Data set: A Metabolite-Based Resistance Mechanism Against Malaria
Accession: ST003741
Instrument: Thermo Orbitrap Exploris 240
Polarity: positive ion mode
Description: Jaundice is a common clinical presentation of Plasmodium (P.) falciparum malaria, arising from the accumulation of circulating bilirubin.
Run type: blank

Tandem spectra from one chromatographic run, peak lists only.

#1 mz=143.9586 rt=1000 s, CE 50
47.6805 : 0.48, 72.0808 : 1.00, 74.8266 : 0.50, 88.1575 : 0.54,
92.8768 : 0.60, 117.1930 : 0.56, 122.2447 : 0.62, 127.5724 : 0.58

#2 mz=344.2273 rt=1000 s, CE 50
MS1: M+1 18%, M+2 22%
73.2928 : 1.00, 95.2781 : 0.96, 177.4657 : 0.98, 195.8986 : 0.88

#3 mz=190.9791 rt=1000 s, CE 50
51.8829 : 0.88, 94.2455 : 0.94, 115.9827 : 0.83, 123.4417 : 0.84,
123.9385 : 1.00, 156.1407 : 0.77, 162.3426 : 0.89

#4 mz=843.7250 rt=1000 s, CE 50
110.0713 : 1.00, 169.9211 : 0.33, 354.7645 : 0.27, 558.4621 : 0.31,
609.5895 : 0.33

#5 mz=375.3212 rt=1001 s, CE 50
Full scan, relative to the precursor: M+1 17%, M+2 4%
60.9242 : 0.93, 122.7685 : 0.95, 147.2785 : 1.00, 343.7746 : 0.99

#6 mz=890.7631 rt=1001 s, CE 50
1591.6826 : 0.90, 3920.6423 : 1.00

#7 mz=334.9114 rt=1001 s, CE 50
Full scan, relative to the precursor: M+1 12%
65.3111 : 0.98, 78.6062 : 0.95, 153.5526 : 0.93, 224.4689 : 0.82,
226.8790 : 0.86, 288.7517 : 0.89, 309.0508 : 1.00

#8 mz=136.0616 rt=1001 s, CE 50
40.8854 : 0.10, 40.9739 : 0.09, 58.3834 : 0.11, 66.1163 : 0.11,
84.1265 : 0.10, 87.6542 : 0.10, 136.0617 : 1.00

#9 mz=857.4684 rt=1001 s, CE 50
151.0305 : 0.75, 157.0141 : 0.88, 350.9187 : 0.96, 525.4407 : 0.81,
819.3779 : 1.00

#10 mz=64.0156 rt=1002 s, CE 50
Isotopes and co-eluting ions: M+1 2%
56.0901 : 0.94, 59.3997 : 1.00

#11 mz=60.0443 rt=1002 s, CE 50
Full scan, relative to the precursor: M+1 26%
42.0338 : 0.02, 43.0178 : 0.34, 60.0443 : 1.00

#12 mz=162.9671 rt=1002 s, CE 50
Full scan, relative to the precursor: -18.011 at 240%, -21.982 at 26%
45.6460 : 0.80, 49.2313 : 0.79, 59.5246 : 0.86, 79.4648 : 0.87,
81.4411 : 0.86, 81.7218 : 0.98, 94.2617 : 0.92, 128.5909 : 1.00

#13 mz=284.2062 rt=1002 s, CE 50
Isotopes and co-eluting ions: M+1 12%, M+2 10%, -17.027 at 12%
68.3951 : 0.84, 71.8858 : 0.94, 74.2255 : 1.00, 202.1527 : 0.88

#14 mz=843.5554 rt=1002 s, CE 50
90.9737 : 0.30, 110.0714 : 1.00, 129.1022 : 0.38, 136.1292 : 0.31,
666.8420 : 0.42, 795.3898 : 0.38

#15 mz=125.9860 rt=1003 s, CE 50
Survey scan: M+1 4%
40.1624 : 0.79, 44.2497 : 0.81, 45.1971 : 0.78, 48.4954 : 0.95,
59.5276 : 0.71, 84.9595 : 1.00, 102.4835 : 0.76, 108.0440 : 0.95

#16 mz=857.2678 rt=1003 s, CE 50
95.0420 : 0.94, 98.9558 : 0.95, 115.7166 : 0.95, 129.1031 : 1.00

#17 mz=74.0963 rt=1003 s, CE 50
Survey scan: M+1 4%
46.0651 : 0.11, 74.0964 : 1.00

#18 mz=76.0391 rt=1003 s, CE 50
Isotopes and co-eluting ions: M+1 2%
64.9008 : 0.36, 65.5210 : 0.36, 69.8555 : 0.31, 69.9431 : 0.33,
72.4884 : 0.33, 76.0393 : 1.00

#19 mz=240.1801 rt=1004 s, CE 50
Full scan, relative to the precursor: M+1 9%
98.7012 : 0.81, 105.2064 : 0.82, 132.0196 : 0.81, 213.7449 : 0.94,
231.0901 : 1.00

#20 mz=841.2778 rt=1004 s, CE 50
841.1805 : 0.96, 905.1213 : 0.66, 1039.1195 : 0.69, 1465.7148 : 0.79,
2939.1052 : 1.00

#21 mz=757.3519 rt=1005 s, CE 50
84.0810 : 0.81, 84.1028 : 0.76, 110.0709 : 1.00, 171.8749 : 0.62,
499.4859 : 0.70

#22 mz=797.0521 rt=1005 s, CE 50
84.0808 : 0.93, 86.0966 : 0.35, 110.0713 : 1.00, 511.0599 : 0.27

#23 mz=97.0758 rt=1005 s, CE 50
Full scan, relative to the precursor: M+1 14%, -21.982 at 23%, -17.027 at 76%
49.2345 : 0.11, 54.7426 : 0.12, 55.2426 : 0.11, 57.5044 : 0.12,
61.3880 : 0.13, 64.2511 : 0.12, 64.4244 : 0.12, 77.1210 : 0.11,
84.9179 : 0.13, 97.0761 : 1.00

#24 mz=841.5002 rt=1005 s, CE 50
557.0936 : 1.00, 651.0425 : 0.90

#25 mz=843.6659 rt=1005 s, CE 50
586.6075 : 1.00

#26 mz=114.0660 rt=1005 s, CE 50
44.0494 : 1.00, 69.0780 : 0.18, 72.0808 : 0.24, 114.0663 : 0.89

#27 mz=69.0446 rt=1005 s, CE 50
42.5103 : 0.09, 47.0780 : 0.11, 55.3423 : 0.10, 69.0446 : 1.00

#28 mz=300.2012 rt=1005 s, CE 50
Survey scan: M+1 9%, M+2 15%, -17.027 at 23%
55.9181 : 0.87, 75.1022 : 0.84, 268.8019 : 0.92, 284.2357 : 1.00

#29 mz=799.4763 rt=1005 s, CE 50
84.0808 : 0.67, 95.0738 : 0.41, 110.0712 : 1.00, 120.0808 : 0.43,
129.1028 : 0.54, 339.0426 : 0.28, 379.1593 : 0.32, 393.9434 : 0.35

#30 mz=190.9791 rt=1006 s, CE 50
44.1886 : 0.71, 48.5115 : 1.00, 155.0181 : 0.72, 161.8990 : 0.79

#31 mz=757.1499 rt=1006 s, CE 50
86.0961 : 0.99, 128.2426 : 0.75, 195.6319 : 0.81, 209.4452 : 0.91,
325.0233 : 0.87, 503.6315 : 1.00, 533.4124 : 0.88

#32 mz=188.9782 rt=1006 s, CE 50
44.7279 : 0.91, 44.8670 : 0.99, 57.4282 : 0.87, 72.5479 : 1.00,
73.6254 : 0.80, 149.3862 : 0.92, 158.0188 : 0.86

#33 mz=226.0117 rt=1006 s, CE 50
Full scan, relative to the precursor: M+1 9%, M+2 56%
58.2349 : 1.00, 70.7490 : 0.97

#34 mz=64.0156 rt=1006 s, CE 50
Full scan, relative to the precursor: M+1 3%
40.4917 : 0.84, 42.3549 : 0.91, 47.5717 : 0.80, 51.4358 : 1.00,
52.0251 : 0.79, 53.5204 : 0.81, 54.9165 : 0.82, 58.0024 : 0.81,
59.8946 : 0.85, 62.1806 : 0.82

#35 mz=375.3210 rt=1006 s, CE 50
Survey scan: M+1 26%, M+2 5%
112.8553 : 0.87, 138.0540 : 0.85, 139.1036 : 0.79, 175.8138 : 0.78,
179.0306 : 1.00, 336.8712 : 0.99

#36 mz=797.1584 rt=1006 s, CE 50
84.0806 : 0.79, 86.0967 : 0.44, 110.0715 : 1.00, 120.0810 : 0.45,
129.1025 : 0.33

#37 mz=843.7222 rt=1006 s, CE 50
110.0713 : 1.00, 129.1024 : 0.39, 144.9898 : 0.33, 197.0429 : 0.31,
224.0694 : 0.34, 258.8105 : 0.29, 316.3705 : 0.38, 350.1825 : 0.30,
417.2260 : 0.30, 431.2878 : 0.28

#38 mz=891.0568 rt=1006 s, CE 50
429.4864 : 1.00

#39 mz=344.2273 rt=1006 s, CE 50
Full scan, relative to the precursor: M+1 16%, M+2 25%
65.2417 : 0.97, 192.7741 : 1.00

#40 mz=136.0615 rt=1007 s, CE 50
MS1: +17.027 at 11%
57.9934 : 0.11, 83.1161 : 0.10, 116.1376 : 0.10, 136.0616 : 1.00

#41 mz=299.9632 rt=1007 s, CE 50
105.2803 : 0.87, 116.2050 : 0.97, 136.2088 : 1.00

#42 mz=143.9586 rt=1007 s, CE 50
40.9955 : 0.58, 41.8820 : 0.57, 43.7053 : 0.49, 50.2614 : 0.58,
70.4847 : 0.58, 71.9943 : 0.53, 72.0806 : 1.00, 80.2457 : 0.48,
104.1535 : 0.50

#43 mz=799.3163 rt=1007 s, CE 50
84.0806 : 0.68, 86.0964 : 0.68, 110.0714 : 1.00, 129.1026 : 0.38,
163.7999 : 0.34, 294.9232 : 0.38, 439.1348 : 0.34, 497.6935 : 0.37,
536.9305 : 0.42, 741.4888 : 0.42

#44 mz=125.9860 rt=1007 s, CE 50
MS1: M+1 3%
42.0778 : 0.52, 84.9594 : 1.00, 89.8295 : 0.45

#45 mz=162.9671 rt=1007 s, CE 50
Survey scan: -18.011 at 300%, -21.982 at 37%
52.1625 : 0.85, 57.4289 : 0.89, 60.6888 : 0.84, 62.6090 : 0.80,
81.3017 : 0.83, 84.1313 : 0.76, 89.4099 : 0.84, 136.6949 : 1.00

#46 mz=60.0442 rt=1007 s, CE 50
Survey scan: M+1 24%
42.0339 : 0.01, 43.0178 : 0.37, 60.0443 : 1.00

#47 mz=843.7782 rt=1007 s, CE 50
110.0715 : 1.00, 120.0812 : 0.27, 129.1024 : 0.32, 302.1470 : 0.25,
719.9421 : 0.31

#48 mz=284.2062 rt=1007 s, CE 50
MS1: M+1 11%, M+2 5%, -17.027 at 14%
91.6658 : 0.83, 157.9957 : 0.94, 176.5855 : 0.92, 275.5313 : 1.00

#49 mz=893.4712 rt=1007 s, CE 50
110.0714 : 1.00, 120.0806 : 0.36, 178.5024 : 0.29, 298.5793 : 0.27,
449.4445 : 0.30

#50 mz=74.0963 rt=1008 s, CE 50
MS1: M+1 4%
46.0650 : 0.10, 74.0964 : 1.00

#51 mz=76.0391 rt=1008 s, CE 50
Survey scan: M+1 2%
41.5116 : 0.34, 57.0255 : 0.31, 72.7258 : 0.36, 76.0393 : 1.00

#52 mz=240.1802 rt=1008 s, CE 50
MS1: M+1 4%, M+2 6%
52.9473 : 0.85, 57.8931 : 1.00, 60.9866 : 0.89, 67.9646 : 0.76

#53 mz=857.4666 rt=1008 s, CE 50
439.6869 : 0.86, 494.9625 : 0.90, 530.5983 : 0.89, 608.6176 : 0.84,
619.3647 : 0.89, 635.6780 : 0.88, 676.5410 : 0.82, 703.6684 : 1.00,
717.7742 : 0.89, 812.1556 : 0.90

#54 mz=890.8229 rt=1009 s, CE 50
421.3798 : 1.00

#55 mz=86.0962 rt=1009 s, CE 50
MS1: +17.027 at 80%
78.5751 : 0.39, 86.0961 : 1.00

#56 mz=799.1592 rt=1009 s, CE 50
84.0806 : 1.00, 110.0713 : 0.99, 120.0808 : 0.70, 150.1264 : 0.48,
246.2761 : 0.50, 626.1185 : 0.43, 627.7932 : 0.47

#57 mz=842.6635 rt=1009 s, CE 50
110.0711 : 1.00, 147.0457 : 0.47, 320.3676 : 0.50, 625.5012 : 0.57,
808.8871 : 0.50

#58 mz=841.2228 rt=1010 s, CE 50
448.8363 : 1.00

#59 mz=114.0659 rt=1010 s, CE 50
44.0495 : 1.00, 55.8965 : 0.13, 72.0808 : 0.23, 89.9933 : 0.15,
114.0665 : 0.93

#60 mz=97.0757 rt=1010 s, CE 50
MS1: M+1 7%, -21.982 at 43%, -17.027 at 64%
45.8922 : 0.11, 78.8211 : 0.10, 83.6680 : 0.11, 85.9376 : 0.10,
97.0759 : 1.00

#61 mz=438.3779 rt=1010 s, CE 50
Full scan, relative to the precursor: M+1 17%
59.9804 : 0.86, 129.9572 : 0.86, 314.7052 : 0.94, 365.4376 : 0.99,
377.9844 : 1.00

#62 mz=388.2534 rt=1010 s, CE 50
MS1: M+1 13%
56.5601 : 0.93, 78.1527 : 1.00, 87.1081 : 0.83, 99.5167 : 0.87,
277.1066 : 0.91

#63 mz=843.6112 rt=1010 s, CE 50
104.0632 : 0.40, 110.0713 : 1.00, 129.1018 : 0.48, 181.7810 : 0.35,
350.2705 : 0.33, 416.1446 : 0.37, 434.1780 : 0.35, 448.7914 : 0.32,
682.7598 : 0.32

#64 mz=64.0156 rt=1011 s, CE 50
42.5802 : 0.88, 47.3354 : 0.99, 56.0282 : 1.00

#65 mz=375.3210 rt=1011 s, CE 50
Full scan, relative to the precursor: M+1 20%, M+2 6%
57.0296 : 0.84, 94.5723 : 0.84, 120.5245 : 0.83, 123.1350 : 1.00,
135.4552 : 0.93, 188.5532 : 0.99

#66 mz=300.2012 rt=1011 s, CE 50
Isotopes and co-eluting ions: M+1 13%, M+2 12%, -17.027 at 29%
51.2705 : 0.88, 91.9947 : 0.98, 109.6617 : 0.97, 175.6042 : 0.87,
197.9412 : 1.00

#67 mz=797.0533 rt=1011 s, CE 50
474.0117 : 0.89, 572.8835 : 0.84, 740.0707 : 1.00

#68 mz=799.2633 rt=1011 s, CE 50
84.0806 : 0.43, 110.0715 : 1.00, 129.1032 : 0.42, 269.2346 : 0.36,
610.9590 : 0.44

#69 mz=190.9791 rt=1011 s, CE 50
78.1967 : 0.83, 105.9637 : 1.00, 107.7260 : 0.82, 138.3076 : 0.81,
150.5663 : 0.77

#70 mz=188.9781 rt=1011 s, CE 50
95.3079 : 1.00, 113.1268 : 0.82, 125.9128 : 0.97, 157.9984 : 0.87

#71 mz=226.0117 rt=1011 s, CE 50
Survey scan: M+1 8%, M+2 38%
54.6767 : 1.00, 87.3144 : 0.92

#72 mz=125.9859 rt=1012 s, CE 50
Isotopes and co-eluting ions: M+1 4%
84.9596 : 1.00

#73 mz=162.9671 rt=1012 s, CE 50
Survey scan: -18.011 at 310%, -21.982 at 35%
55.9256 : 0.80, 90.4819 : 0.89, 92.9463 : 1.00, 133.6637 : 0.99

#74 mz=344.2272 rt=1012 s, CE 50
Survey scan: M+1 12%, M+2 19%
65.6161 : 1.00, 113.6734 : 0.81, 176.4794 : 0.88, 180.5443 : 0.86,
279.2706 : 0.81

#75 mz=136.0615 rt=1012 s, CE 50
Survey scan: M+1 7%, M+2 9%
105.1692 : 0.10, 119.0357 : 0.16, 125.0589 : 0.10, 136.0617 : 1.00

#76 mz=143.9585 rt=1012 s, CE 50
40.0830 : 0.47, 56.1028 : 0.53, 70.1180 : 0.64, 72.0809 : 1.00,
92.1728 : 0.51, 109.5387 : 0.53, 142.2827 : 0.51

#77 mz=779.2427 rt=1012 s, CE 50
404.6527 : 0.72, 451.1025 : 0.72, 464.6048 : 0.73, 466.7774 : 0.74,
489.7949 : 0.75, 515.3915 : 0.72, 546.0981 : 0.74, 580.1117 : 1.00,
682.6503 : 0.72, 767.4578 : 0.87

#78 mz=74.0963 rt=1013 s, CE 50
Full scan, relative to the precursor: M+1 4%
46.0650 : 0.10, 74.0964 : 1.00

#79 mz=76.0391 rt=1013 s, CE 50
58.5680 : 0.34, 59.6407 : 0.34, 62.4418 : 0.30, 67.2189 : 0.35,
76.0392 : 1.00

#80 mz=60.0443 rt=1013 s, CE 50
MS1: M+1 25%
42.0337 : 0.02, 43.0178 : 0.36, 60.0443 : 1.00

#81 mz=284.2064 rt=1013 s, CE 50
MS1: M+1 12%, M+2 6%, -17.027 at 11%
57.9845 : 0.81, 87.7865 : 0.82, 166.0898 : 0.76, 190.5474 : 0.66,
228.4383 : 1.00, 235.5255 : 0.72

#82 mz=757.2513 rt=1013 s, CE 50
91.5815 : 0.83, 415.1978 : 1.00, 750.8782 : 0.94

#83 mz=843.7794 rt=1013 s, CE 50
110.0706 : 1.00, 120.0816 : 0.36, 156.9313 : 0.22, 173.0179 : 0.25,
200.2035 : 0.22, 212.8437 : 0.22, 425.3571 : 0.25

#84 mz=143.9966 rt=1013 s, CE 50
41.7985 : 0.53, 42.3046 : 0.55, 61.8363 : 0.42, 72.0812 : 1.00,
94.6256 : 0.56

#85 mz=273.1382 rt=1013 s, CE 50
76.8735 : 0.60, 128.0098 : 0.58, 180.0807 : 1.00

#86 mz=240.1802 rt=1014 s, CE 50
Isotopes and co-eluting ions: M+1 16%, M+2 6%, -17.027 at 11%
67.8826 : 0.83, 69.9250 : 0.82, 79.0520 : 0.83, 96.1971 : 1.00

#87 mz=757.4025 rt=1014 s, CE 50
96.8672 : 0.93, 120.0802 : 1.00, 229.7526 : 1.00, 432.1652 : 0.99,
482.7992 : 0.99, 553.2421 : 0.99, 560.3105 : 0.88

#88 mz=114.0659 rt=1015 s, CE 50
44.0495 : 1.00, 69.0697 : 0.15, 72.0809 : 0.26, 94.9339 : 0.15,
114.0659 : 0.73

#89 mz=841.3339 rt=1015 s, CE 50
427.0042 : 0.98, 437.5181 : 0.93, 459.4541 : 1.00, 460.3960 : 0.91,
466.7553 : 0.96, 496.6198 : 0.92, 545.3325 : 0.94, 549.0484 : 0.92,
629.5432 : 0.93, 640.8768 : 0.99

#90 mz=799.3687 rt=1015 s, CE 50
84.0806 : 0.94, 110.0714 : 1.00, 120.0810 : 0.68, 328.7812 : 0.62,
710.3162 : 0.51

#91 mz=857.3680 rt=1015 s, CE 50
129.1029 : 1.00, 154.8977 : 0.77, 222.9430 : 0.72, 256.0401 : 0.79

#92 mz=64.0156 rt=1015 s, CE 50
50.9692 : 1.00

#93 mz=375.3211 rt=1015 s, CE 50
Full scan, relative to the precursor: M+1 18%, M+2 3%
68.3958 : 0.92, 91.0069 : 0.86, 116.6005 : 0.96, 121.8136 : 0.93,
319.5893 : 1.00

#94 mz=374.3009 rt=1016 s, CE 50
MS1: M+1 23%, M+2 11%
54.5282 : 0.85, 61.5993 : 0.91, 74.6914 : 0.91, 105.6549 : 0.98,
125.4089 : 0.88, 142.3192 : 0.86, 267.1326 : 0.94, 297.7507 : 1.00

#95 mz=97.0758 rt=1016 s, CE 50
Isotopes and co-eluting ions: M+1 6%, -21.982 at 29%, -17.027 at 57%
56.9737 : 0.10, 97.0759 : 1.00

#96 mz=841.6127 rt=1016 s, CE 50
528.8984 : 1.00

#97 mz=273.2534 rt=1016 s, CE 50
53.6261 : 0.87, 67.4765 : 0.92, 71.9922 : 0.88, 73.4557 : 0.90,
92.3895 : 0.89, 113.6494 : 1.00, 169.8643 : 0.87, 180.0797 : 1.00,
205.5573 : 0.93

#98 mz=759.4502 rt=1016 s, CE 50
86.5235 : 0.94, 90.9725 : 0.76, 134.2286 : 0.90, 170.6354 : 0.82,
223.4905 : 0.81, 225.3351 : 0.83, 321.7416 : 0.83, 358.4965 : 1.00

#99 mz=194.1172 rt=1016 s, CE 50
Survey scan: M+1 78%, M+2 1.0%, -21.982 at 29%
58.0650 : 0.36, 107.0492 : 0.29, 135.0440 : 1.00, 159.8560 : 0.08,
194.1175 : 0.56

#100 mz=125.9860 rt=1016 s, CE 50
77.9824 : 0.66, 84.9596 : 0.93, 95.1052 : 1.00, 116.0896 : 0.63

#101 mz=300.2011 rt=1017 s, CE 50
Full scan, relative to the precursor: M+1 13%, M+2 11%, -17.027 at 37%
58.2803 : 0.94, 60.9167 : 0.80, 64.9822 : 0.88, 67.2695 : 0.84,
204.5132 : 1.00

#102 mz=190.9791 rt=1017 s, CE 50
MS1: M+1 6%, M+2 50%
86.0207 : 0.94, 155.1014 : 1.00

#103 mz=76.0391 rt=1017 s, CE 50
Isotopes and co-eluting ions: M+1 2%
41.0667 : 0.37, 58.7415 : 0.37, 58.8758 : 0.40, 76.0395 : 1.00

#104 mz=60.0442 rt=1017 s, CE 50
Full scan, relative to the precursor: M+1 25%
42.0338 : 0.02, 43.0178 : 0.33, 60.0443 : 1.00

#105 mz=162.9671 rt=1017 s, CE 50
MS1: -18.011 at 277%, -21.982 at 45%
53.3361 : 1.00, 85.3097 : 0.83

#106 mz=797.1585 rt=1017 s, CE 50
2227.6514 : 1.00, 2892.9136 : 0.97

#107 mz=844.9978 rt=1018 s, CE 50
90.8789 : 0.90, 110.0098 : 0.83, 129.1024 : 1.00, 286.0858 : 0.96,
350.8686 : 0.88, 476.9877 : 0.96

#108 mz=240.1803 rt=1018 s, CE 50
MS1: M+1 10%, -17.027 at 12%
143.1729 : 0.95, 152.9650 : 0.91, 154.1763 : 0.98, 169.7902 : 1.00

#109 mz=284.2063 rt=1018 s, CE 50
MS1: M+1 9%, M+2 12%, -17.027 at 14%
102.0007 : 1.00, 228.4406 : 0.86

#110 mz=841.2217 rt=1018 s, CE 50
845.0344 : 1.00, 879.4540 : 0.89, 1465.7242 : 0.91, 2249.4568 : 0.92,
2614.9648 : 0.82

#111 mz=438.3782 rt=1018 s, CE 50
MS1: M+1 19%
61.8565 : 1.00, 100.6808 : 0.91, 342.0604 : 0.95

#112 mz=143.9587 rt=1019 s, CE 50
72.0807 : 1.00, 80.9426 : 0.70

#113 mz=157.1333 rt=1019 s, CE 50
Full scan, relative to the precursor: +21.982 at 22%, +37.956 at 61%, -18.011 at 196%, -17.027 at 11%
49.2686 : 1.00

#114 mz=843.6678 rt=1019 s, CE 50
110.0714 : 1.00, 115.1213 : 0.25, 120.0811 : 0.27, 255.8489 : 0.25

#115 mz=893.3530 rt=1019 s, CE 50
110.0711 : 1.00, 129.1031 : 0.22, 141.9813 : 0.21, 193.9359 : 0.26,
213.7564 : 0.21, 283.9491 : 0.20, 391.2245 : 0.20

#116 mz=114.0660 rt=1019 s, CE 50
44.0495 : 1.00, 58.0097 : 0.15, 72.0810 : 0.23, 110.1165 : 0.17,
114.0664 : 0.87

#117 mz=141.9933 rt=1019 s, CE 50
44.4872 : 0.68, 71.7123 : 0.75, 118.9677 : 1.00

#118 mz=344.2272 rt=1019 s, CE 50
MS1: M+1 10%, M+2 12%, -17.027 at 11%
74.1384 : 0.86, 212.7460 : 0.87, 212.9990 : 0.97, 304.4890 : 1.00,
337.3754 : 0.88
